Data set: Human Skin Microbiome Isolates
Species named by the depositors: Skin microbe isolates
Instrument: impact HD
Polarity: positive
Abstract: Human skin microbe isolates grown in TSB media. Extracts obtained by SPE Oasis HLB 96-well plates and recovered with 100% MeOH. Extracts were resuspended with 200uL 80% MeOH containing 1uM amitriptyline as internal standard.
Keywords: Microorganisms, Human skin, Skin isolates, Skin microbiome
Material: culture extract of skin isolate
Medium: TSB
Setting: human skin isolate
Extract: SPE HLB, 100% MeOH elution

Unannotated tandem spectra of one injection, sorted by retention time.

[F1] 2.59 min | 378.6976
very strong, over 70%: 110.0434 / 129.0769 / 155.0590 / 263.1249
strong, 30 to 70%: 70.0312 / 127.0609 / 166.0397 / 251.1353
medium, 10 to 30%: 84.0491 / 116.0440

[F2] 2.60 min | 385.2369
very strong, over 70%: 127.0609 / 215.1218
strong, 30 to 70%: 155.0589
medium, 10 to 30%: 70.0315 / 86.0652 / 216.1248 / 272.1470
weak, up to 10%: 128.0641 / 156.0618 / 169.1124

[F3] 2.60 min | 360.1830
very strong, over 70%: 263.1250
strong, 30 to 70%: 70.0314 / 116.0435 / 120.0542 / 217.1165
medium, 10 to 30%: 169.0548 / 264.1286 / 360.1829
weak, up to 10%: 218.1201 / 245.1131

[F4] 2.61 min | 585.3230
very strong, over 70%: 226.1021
strong, 30 to 70%: 197.1093 / 486.2521 / 585.3223
medium, 10 to 30%: 70.0314 / 169.1121 / 198.1063 / 325.1767 / 339.1931 / 344.1720

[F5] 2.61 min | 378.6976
very strong, over 70%: 129.0768 / 263.1252
strong, 30 to 70%: 110.0436 / 166.0397 / 251.1362
medium, 10 to 30%: 70.0315 / 84.0491 / 120.0543 / 234.1083 / 235.1050

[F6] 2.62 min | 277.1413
very strong, over 70%: 136.0510
strong, 30 to 70%: 107.0207
medium, 10 to 30%: 70.0315 / 86.0653 / 91.0238 / 119.0222 / 171.0919 / 183.1290 / 204.1198 / 211.1262

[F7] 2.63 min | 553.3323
very strong, over 70%: 244.1140
medium, 10 to 30%: 147.0528 / 183.1293 / 211.1266 / 245.1160 / 553.3323
weak, up to 10%: 70.0314 / 169.1124 / 227.0865 / 310.2014

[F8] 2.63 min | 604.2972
very strong, over 70%: 227.0865 / 233.1126 / 261.1094 / 326.1611 / 489.2308
strong, 30 to 70%: 136.0510 / 169.1124 / 197.1100 / 360.1837 / 604.2972

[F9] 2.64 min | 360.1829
very strong, over 70%: 70.0314 / 120.0539 / 217.1165 / 263.1249
strong, 30 to 70%: 116.0434 / 169.0547
medium, 10 to 30%: 218.1188 / 264.1290 / 360.1830
weak, up to 10%: 245.1140

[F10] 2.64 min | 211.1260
very strong, over 70%: 154.0509
strong, 30 to 70%: 138.1032 / 211.1264
medium, 10 to 30%: 70.0315 / 86.0652 / 98.0305 / 114.0638 / 153.0432 / 155.1317 / 183.1291

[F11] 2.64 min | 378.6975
very strong, over 70%: 110.0434 / 129.0764 / 263.1258
strong, 30 to 70%: 70.0312 / 84.0493 / 166.0401 / 251.1356
medium, 10 to 30%: 120.0542 / 234.1079 / 235.1032

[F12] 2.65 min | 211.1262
very strong, over 70%: 154.0509
strong, 30 to 70%: 70.0314 / 138.1033 / 211.1262
medium, 10 to 30%: 86.0653 / 98.0305 / 114.0641 / 153.0431 / 155.1314 / 183.1291

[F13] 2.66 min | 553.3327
very strong, over 70%: 244.1141
medium, 10 to 30%: 147.0531 / 183.1296 / 211.1266 / 245.1154
weak, up to 10%: 70.0316 / 155.0588 / 169.1125 / 227.0866 / 553.3318

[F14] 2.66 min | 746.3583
very strong, over 70%: 244.1506 / 746.3571
strong, 30 to 70%: 217.1165 / 682.3577
medium, 10 to 30%: 226.1385 / 259.0606 / 376.1828 / 488.2834 / 683.3611 / 744.3629

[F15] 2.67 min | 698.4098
very strong, over 70%: 312.1811
strong, 30 to 70%: 183.1294 / 211.1268 / 217.1014 / 318.1555 / 528.3006
medium, 10 to 30%: 268.1525 / 294.1697 / 313.1841 / 482.2933

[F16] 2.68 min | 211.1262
very strong, over 70%: 154.0510
strong, 30 to 70%: 70.0313 / 98.0307 / 138.1032 / 183.1289 / 211.1267
medium, 10 to 30%: 86.0654 / 114.0640 / 153.0429 / 155.1317

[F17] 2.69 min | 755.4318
very strong, over 70%: 541.2961 / 755.4304
strong, 30 to 70%: 215.1220 / 312.1813 / 440.2457 / 523.2845
medium, 10 to 30%: 183.1290 / 211.1267 / 230.0974 / 542.2983

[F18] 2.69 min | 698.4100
very strong, over 70%: 312.1808
strong, 30 to 70%: 129.0766 / 155.0589 / 183.1295 / 211.1266 / 217.1014 / 226.1025 / 318.1555 / 528.2996
medium, 10 to 30%: 268.1522

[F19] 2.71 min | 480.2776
very strong, over 70%: 155.0589
strong, 30 to 70%: 183.1293 / 337.2139
medium, 10 to 30%: 70.0314 / 127.0609 / 211.1265 / 240.1553 / 252.1198 / 338.2169 / 365.2102

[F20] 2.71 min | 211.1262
very strong, over 70%: 70.0314 / 211.1265
strong, 30 to 70%: 114.0639 / 138.1035 / 154.0508 / 183.1296
medium, 10 to 30%: 72.0108 / 98.0305 / 166.1015 / 167.0385

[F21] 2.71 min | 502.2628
very strong, over 70%: 129.0767 / 240.1191 / 387.1955
strong, 30 to 70%: 116.0435 / 120.0544 / 222.1071 / 263.1251 / 369.1840
medium, 10 to 30%: 304.1542 / 359.1992

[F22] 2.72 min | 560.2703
very strong, over 70%: 245.0984
strong, 30 to 70%: 169.0760
medium, 10 to 30%: 70.0315 / 120.0543 / 141.0781 / 246.1015
weak, up to 10%: 217.1161 / 316.1545 / 392.1754 / 560.2695

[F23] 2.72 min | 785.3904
very strong, over 70%: 785.3907
strong, 30 to 70%: 155.0588 / 229.0849 / 417.2116 / 710.3574
medium, 10 to 30%: 127.0608 / 171.0560 / 189.0675 / 416.2074 / 597.2704

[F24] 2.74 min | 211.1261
very strong, over 70%: 211.1265
strong, 30 to 70%: 70.0313 / 98.0307 / 114.0639 / 138.1033 / 154.0507
medium, 10 to 30%: 72.0110 / 167.0388 / 183.1291
weak, up to 10%: 194.0989

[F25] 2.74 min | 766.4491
very strong, over 70%: 766.4487
strong, 30 to 70%: 129.0768
medium, 10 to 30%: 169.1124 / 197.1102 / 268.1523 / 399.2538 / 564.3129 / 635.3519 / 764.4339
weak, up to 10%: 465.2419

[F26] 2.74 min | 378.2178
very strong, over 70%: 120.0542 / 244.1506
strong, 30 to 70%: 155.0591 / 183.1293 / 337.2136
medium, 10 to 30%: 70.0317 / 127.0612 / 129.0764 / 147.0892 / 365.2090

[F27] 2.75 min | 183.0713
very strong, over 70%: 183.0715
medium, 10 to 30%: 115.0272
weak, up to 10%: 116.0300 / 140.0246 / 141.0319 / 142.0411 / 156.0586 / 167.0427 / 168.0466 / 169.0495

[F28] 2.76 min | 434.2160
very strong, over 70%: 263.1253
strong, 30 to 70%: 110.0434 / 129.0768
medium, 10 to 30%: 70.0314 / 120.0542 / 176.0976 / 226.1022 / 251.1356 / 264.1286 / 434.2161

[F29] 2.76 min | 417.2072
very strong, over 70%: 127.0609 / 155.0589
strong, 30 to 70%: 211.1267
medium, 10 to 30%: 70.0315 / 116.0437 / 120.0544
weak, up to 10%: 128.0640 / 156.0618 / 217.1166 / 302.1435

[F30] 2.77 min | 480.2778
very strong, over 70%: 155.0587
strong, 30 to 70%: 183.1292 / 337.2139
medium, 10 to 30%: 70.0313 / 127.0607 / 211.1265 / 215.1218 / 240.1551 / 252.1197 / 365.2093
